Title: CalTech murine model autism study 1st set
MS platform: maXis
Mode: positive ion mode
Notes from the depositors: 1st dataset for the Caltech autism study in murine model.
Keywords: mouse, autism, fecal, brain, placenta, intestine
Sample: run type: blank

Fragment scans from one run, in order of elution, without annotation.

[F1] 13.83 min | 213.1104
mz = { 213.1122,101.0693,130.0860,195.0914 };
relInt = { 100,11,11,7 };

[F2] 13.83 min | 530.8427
mz = { 226.9525,158.9648,226.9161,529.3300,487.8195,216.9260,229.0065,392.8820,412.8720,528.9664,528.4010,346.9021,493.9902,80.9471 };
relInt = { 100,90,16,16,15,15,14,14,13,12,12,11,11,10 };

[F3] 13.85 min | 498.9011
mz = { 226.9504,90.9781,362.9329,158.9655,256.9094,216.9252,267.0557,294.9428,363.1544,496.8327,208.9763,358.9462,430.9936,107.9679 };
relInt = { 100,17,15,14,9,8,8,8,8,8,8,8,7,7 };

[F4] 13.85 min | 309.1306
mz = { 309.1271,80.9448,90.9763,242.8219,242.9298,262.8880,82.9421,252.1090,307.1912,252.8782,175.0323,168.0913,175.9601,249.2000 };
relInt = { 100,11,11,11,10,9,8,8,8,8,7,7,7,7 };

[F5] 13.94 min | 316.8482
mz = { 80.9477,82.9448,248.1066,190.9013,135.9259,273.1255,121.9877,208.9074,315.0255,233.9066,315.1567,90.9761,278.1096,246.9427 };
relInt = { 100,26,15,14,13,13,12,10,8,8,8,8,7,6 };

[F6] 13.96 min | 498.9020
mz = { 226.9502,430.9104,362.9242,374.9755,366.0789,430.9794,216.9208,362.8399,352.8855,247.8845,308.8395,160.9663,432.9207,332.8611 };
relInt = { 100,28,17,15,13,11,10,10,9,9,9,8,8,8 };

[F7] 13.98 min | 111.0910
mz = { 111.0882,98.0114,97.0055,107.0117,106.0142 };
relInt = { 100,15,14,12,11 };

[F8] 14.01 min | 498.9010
mz = { 226.9518,362.9309,158.9636,216.9166,382.8644,90.9764,260.9488,433.1948,206.8918,294.9342,252.8745,430.8997,497.2439,107.9693 };
relInt = { 100,44,31,23,18,18,16,16,14,14,13,13,13,12 };

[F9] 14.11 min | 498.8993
mz = { 226.9507,158.9609,362.9256,90.9744,247.9155,480.3658,230.9935,362.8854,204.0184,190.9047,283.2509,330.8982,430.9021,162.0277 };
relInt = { 100,43,23,15,10,10,9,9,9,9,8,8,8,8 };

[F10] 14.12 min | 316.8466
mz = { 80.9477,148.9377,90.9733,82.9438,190.0545,315.1929,231.8777,258.9478,298.0502,256.2637,206.8951,233.0011,269.8798,270.8885 };
relInt = { 100,39,24,21,15,15,14,14,14,13,13,13,12,12 };

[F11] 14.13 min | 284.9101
mz = { 216.9234,80.9472,279.9024,193.8801,168.0362,283.1752,158.9642,283.2219,218.9172,115.9645,116.9729,167.9249,213.0885,90.9637 };
relInt = { 100,91,31,22,20,19,17,17,14,11,11,11,11,9 };

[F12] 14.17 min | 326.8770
mz = { 158.9635,90.9750,261.8986,190.9046,286.9024,258.8864,132.9883,281.9013,135.0017,325.2671,267.0611,238.0802,284.9041,148.0242 };
relInt = { 100,64,22,16,14,14,10,9,9,8,8,8,7,7 };

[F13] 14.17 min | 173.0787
mz = { 173.0778,130.0598,115.0534 };
relInt = { 100,17,5 };

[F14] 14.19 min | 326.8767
mz = { 90.9746,158.9633,279.9097,263.8863,216.9252,190.9022,261.8909,82.9478,228.8880,220.8722,265.1700,243.8806,186.2210,123.9417 };
relInt = { 100,99,28,24,14,13,12,11,10,9,9,9,8,7 };

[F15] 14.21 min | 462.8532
mz = { 158.9637,226.9523,90.9756,220.9807,256.9568,132.9887,270.9189,324.8652,105.0097,294.9442,170.9627,250.0738,191.0283,251.8546 };
relInt = { 100,98,81,24,17,14,14,14,12,12,12,12,11,11 };

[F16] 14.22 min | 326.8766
mz = { 90.9760,158.9623,261.8951,80.9464,279.9032,191.9043,263.8840,240.8765,284.9109,263.8163,215.8887,190.0170,169.0703,186.2257 };
relInt = { 100,96,21,21,18,16,14,13,13,12,12,11,10,10 };

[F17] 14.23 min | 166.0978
mz = { 166.0985,124.0819,84.0519,107.0586,80.9468,125.0981,82.9429,150.1225,125.0814,148.0886,149.0812,110.0678 };
relInt = { 100,11,9,8,8,7,7,7,6,6,6,5 };

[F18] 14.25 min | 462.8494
mz = { 226.9498,90.9751,158.9644,294.9400,80.9502,262.9470,184.8886,460.1713,230.9857,220.9612,270.9825,352.8071,395.2823,232.9895 };
relInt = { 100,80,64,16,12,12,11,11,10,10,10,10,10,9 };

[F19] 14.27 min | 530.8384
mz = { 226.9498,158.9640,362.9138,529.0272,392.7689,174.9993,140.9731,173.9852,255.0662,392.8977,491.0145,130.0978,184.8951,361.8123 };
relInt = { 100,25,15,13,12,12,11,11,10,9,9,8,8,8 };

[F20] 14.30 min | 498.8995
mz = { 226.9506,430.9085,362.9234,90.9754,162.9976,175.9585,440.8227,432.9162,184.9015,203.0617,303.1536,198.9809,226.9072,298.8662 };
relInt = { 100,23,22,17,13,11,11,11,11,10,10,10,9,9 };

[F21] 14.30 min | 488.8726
mz = { 226.9493,487.3294,216.9195,90.9757,158.9658,159.9633,422.8931,284.8185,184.8864,352.9027,470.3982,132.0062,203.8909,362.9218 };
relInt = { 100,62,46,40,31,23,22,21,17,15,13,12,11,11 };

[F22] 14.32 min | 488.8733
mz = { 226.9524,487.3307,216.9220,352.8987,82.9453,90.9753,158.9654,420.8844,284.9145,278.8077,362.9274,228.9633,352.6555,318.8412 };
relInt = { 100,75,52,44,25,23,20,18,14,14,13,13,13,12 };

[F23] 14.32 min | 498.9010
mz = { 226.9505,158.9622,362.9275,294.9368,216.9209,90.9760,163.0016,430.9248,227.9715,272.9792,190.9710,452.9496,497.0159,330.9027 };
relInt = { 100,45,32,29,28,21,20,17,16,16,15,14,14,13 };

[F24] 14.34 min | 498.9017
mz = { 226.9537,158.9627,184.8879,90.9759,362.9155,227.9544,206.8894,362.9501,216.9203,362.8718,124.9619,313.8558,103.0774,85.0668 };
relInt = { 100,31,16,15,12,11,10,10,8,8,7,7,6,6 };

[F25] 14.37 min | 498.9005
mz = { 226.9520,158.9648,362.9243,90.9757,327.8925,177.0165,227.9482,284.8208,294.9382,216.9173,221.0613,244.8479,184.8906,430.9022 };
relInt = { 100,33,28,28,13,12,11,10,10,10,10,8,8,8 };

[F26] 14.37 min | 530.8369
mz = { 226.9503,90.9760,158.9681,132.9928,216.9207,260.9482,362.9454,441.8060,268.8479,135.0023,202.9941,190.0220,464.9870,362.0974 };
relInt = { 100,33,29,17,15,15,15,12,11,10,10,9,9,9 };

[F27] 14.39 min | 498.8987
mz = { 226.9511,158.9641,90.9744,362.9176,216.9249,188.9602,362.9504,227.9571,497.3065,263.0204,460.8546,214.0209,382.7859,213.0068 };
relInt = { 100,36,32,26,17,13,12,9,9,8,8,8,8,8 };

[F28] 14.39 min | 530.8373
mz = { 226.9525,158.9645,90.9733,216.9189,140.0732,211.0061,226.9087,300.9843,362.9635,82.9460,270.9565,298.8747,201.8559,227.9525 };
relInt = { 100,40,16,15,13,12,11,10,10,9,9,9,8,8 };

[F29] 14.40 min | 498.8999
mz = { 226.9538,90.9754,362.9238,208.8884,430.9183,158.9654,216.9205,296.8706,184.8934,80.9459,226.9231,387.0212,433.0040,243.9327 };
relInt = { 100,45,31,17,17,15,14,13,13,11,11,11,10,8 };

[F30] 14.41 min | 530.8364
mz = { 226.9493,90.9749,158.9630,162.9963,243.9450,198.8598,482.0190,330.9381,527.8024,132.9845,179.0464,390.9753,250.8818,267.0580 };
relInt = { 100,25,20,12,10,10,9,8,8,8,8,8,8,8 };

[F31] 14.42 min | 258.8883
mz = { 90.9769,257.1349,257.1762,229.1066,183.0882,257.0965 };
relInt = { 100,26,19,11,11,6 };

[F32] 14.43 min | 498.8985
mz = { 226.9507,158.9630,90.9750,184.8879,216.9282,362.9181,190.9025,370.9965,430.8809,497.3517,270.8640,294.9473,362.6844,489.8146 };
relInt = { 100,52,36,24,14,13,12,10,10,9,8,8,8,8 };

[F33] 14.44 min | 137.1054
mz = { 137.1063,96.0726,118.0602 };
relInt = { 100,9,5 };

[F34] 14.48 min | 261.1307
mz = { 261.1300,158.9607,134.9977,161.0965,217.0674,90.9642,191.9037,180.9457,110.0585,223.7963,137.0565,259.2005,193.0159,221.1453 };
relInt = { 100,14,12,8,5,5,5,4,4,4,4,3,3,3 };

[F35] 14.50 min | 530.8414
mz = { 226.9511,158.9626,90.9761,362.9191,260.9505,402.8222,270.9745,217.0792,223.8930,227.0472,185.8837,276.8871,415.2054,252.8500 };
relInt = { 100,25,17,13,9,9,8,7,7,7,7,6,6,6 };

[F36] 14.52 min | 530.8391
mz = { 226.9530,226.9168,158.9681,216.9205,362.9275,395.3625,394.7976,325.9940,367.2002,360.0921,107.9644,146.9114,486.9677,124.0835 };
relInt = { 100,22,20,11,9,9,8,8,8,7,7,7,7,6 };

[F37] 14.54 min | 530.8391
mz = { 226.9502,90.9770,158.9653,135.0024,188.0302,235.9999,123.9428,271.9587,403.9124,527.4133,413.7819,216.9216,161.0171,120.9813 };
relInt = { 100,43,40,23,17,16,15,15,14,14,14,13,12,12 };

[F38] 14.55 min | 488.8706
mz = { 226.9493,216.9197,352.8970,158.9639,487.3180,90.9751,354.8925,352.8073,294.9363,308.8474,287.0714,184.8882,310.8515,414.7519 };
relInt = { 100,67,56,49,49,29,25,19,17,15,14,14,14,13 };

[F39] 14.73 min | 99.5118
mz = { 97.0089,88.0036,87.0038,78.9982,89.0026,80.9412 };
relInt = { 100,45,11,7,4,3 };

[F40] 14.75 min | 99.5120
mz = { 97.0092,88.0058,87.0081,98.0079,75.0265,96.0091 };
relInt = { 100,38,9,9,4,3 };

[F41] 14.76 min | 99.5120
mz = { 97.0090,88.0040,87.0045,88.9998,78.9986 };
relInt = { 100,31,8,4,3 };

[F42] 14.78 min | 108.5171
mz = { 98.0125,87.0034,96.0092,86.0055,106.0137,97.0087,104.9975,88.0051,98.9522,91.0042,97.9520,104.0302,77.9863,97.0389 };
relInt = { 100,81,51,30,30,22,15,15,14,11,11,10,9,8 };

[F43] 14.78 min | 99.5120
mz = { 97.0087,88.0042,87.0034,96.0086,98.0071,78.9986,92.9493,77.9982 };
relInt = { 100,38,30,27,13,8,6,4 };

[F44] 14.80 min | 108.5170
mz = { 87.0043,98.0125,96.0098,86.0046,95.0116,105.0133,97.0090,107.0149,95.0281,86.0370,77.0017,88.9505,106.0123,77.9998 };
relInt = { 100,68,60,51,37,20,14,11,9,8,7,6,6,6 };

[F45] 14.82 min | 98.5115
mz = { 96.0089,87.0031,97.0094,77.9977,90.9481,86.0075,88.0037,95.0107,94.9528 };
relInt = { 100,90,23,15,11,6,5,5,4 };

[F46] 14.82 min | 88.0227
mz = { 86.0044,78.0003,76.9996,75.9410 };
relInt = { 100,29,27,24 };

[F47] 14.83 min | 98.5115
mz = { 87.0035,96.0087,95.0090,86.0057,97.0081,90.9469,88.0021 };
relInt = { 100,80,10,7,5,4,3 };

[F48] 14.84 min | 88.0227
mz = { 86.0058,77.9990,77.0207 };
relInt = { 100,24,14 };

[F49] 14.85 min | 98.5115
mz = { 87.0034,96.0087,90.9460,77.9976,86.0066,97.0091,95.0116 };
relInt = { 100,90,11,10,8,7,5 };

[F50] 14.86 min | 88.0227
mz = { 86.0053,74.9364,77.9967 };
relInt = { 100,9,7 };

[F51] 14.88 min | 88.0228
mz = { 86.0060,76.9986,77.9982 };
relInt = { 100,13,8 };

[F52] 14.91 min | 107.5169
mz = { 95.0117,87.0049,93.0170,92.0196,96.0124,80.0111,102.0122,84.0130,97.9509,90.9471,98.0160,81.0174 };
relInt = { 100,96,88,47,47,44,42,33,32,29,29,28 };

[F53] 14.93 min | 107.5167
mz = { 93.0184,86.0091,88.0228,77.0007,105.0303,97.9516,77.9989,89.9597,84.0134,94.9831,97.0065,93.0494,95.0094,88.9509 };
relInt = { 100,79,62,39,36,33,32,32,31,27,27,24,21,17 };

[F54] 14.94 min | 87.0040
mz = { 87.0043,77.9991,84.9602,77.0016,85.0064 };
relInt = { 100,6,6,1,1 };

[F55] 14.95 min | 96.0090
mz = { 96.0089,87.0036,86.0062,90.9477,77.9992,88.9504,82.9952,76.9998,85.0118,87.0858,94.0657,77.0378 };
relInt = { 100,98,64,18,14,7,5,4,4,4,3,3 };

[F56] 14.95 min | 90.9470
mz = { 87.0042,90.9469,77.9983,88.0198,82.9957 };
relInt = { 100,25,10,3,3 };

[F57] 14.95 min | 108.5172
mz = { 87.0041,96.0091,99.9475,86.0057,90.9478,77.9984,105.0142,95.0102 };
relInt = { 100,63,23,11,11,8,5,4 };

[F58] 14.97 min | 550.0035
mz = { 526.9948,538.4995,527.4930,115.9581,539.0021,133.9675,539.4990,525.9978,537.5048,538.0142,538.3965,540.5012,115.9418,364.7330 };
relInt = { 100,91,29,24,20,20,15,11,7,6,5,5,5,5 };

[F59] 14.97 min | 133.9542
mz = { 90.9477,131.9744,113.9644,108.9602,100.9424,90.9021,121.9631,108.9111,114.9669,98.0134,119.0282,92.9527,79.0257,115.9609 };
relInt = { 100,87,74,33,28,22,20,11,11,11,10,9,8,7 };

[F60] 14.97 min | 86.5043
mz = { 84.9586,77.0006,74.9377,81.9410 };
relInt = { 100,20,13,7 };

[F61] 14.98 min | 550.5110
mz = { 538.5016,526.9958,527.4966,539.0034,133.9701,539.4998,115.9593,537.5065,537.9808,527.9896,453.9483,526.0000,508.9835,526.4926 };
relInt = { 100,65,22,21,14,13,13,9,7,7,6,5,5,4 };

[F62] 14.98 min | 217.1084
mz = { 217.1053,92.9013,195.0162,215.0891,88.9789,149.0092,129.9785,132.9627,182.0896,130.9337,131.0074,134.9583,84.9595,176.9998 };
relInt = { 100,18,14,13,9,9,7,7,7,7,7,6,6,5 };

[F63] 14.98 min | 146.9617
mz = { 121.9639,84.9612,122.0156,131.9784,128.9484,134.0298,97.9668,113.9640,108.9130,114.9732,130.9628,101.9600,96.0093,123.9647 };
relInt = { 100,34,29,25,24,24,19,15,14,13,13,13,12,12 };

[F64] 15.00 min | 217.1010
mz = { 84.9603,215.0887,150.9414,206.0085,150.9754,169.9469,151.9401,159.9737,131.9721,135.9237,215.1290,154.0707,194.9428,92.9024 };
relInt = { 100,100,60,60,58,55,53,52,50,50,50,48,48,47 };

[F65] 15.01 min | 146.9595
mz = { 121.9669,123.9611,118.9437,122.0219,113.9631,89.9378,102.9493,128.9620,90.9471,133.9576,104.0306,120.9746,131.9624,112.9590 };
relInt = { 100,24,23,20,20,19,19,18,17,16,15,15,15,14 };

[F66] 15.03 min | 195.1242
mz = { 164.9855,131.9520,149.0158,150.9692,172.9795,155.9720,152.9639,116.9603,158.9827,96.0223,77.0366,150.9416,177.9292,110.9748 };
relInt = { 100,29,24,24,23,21,20,20,17,16,15,15,14,14 };
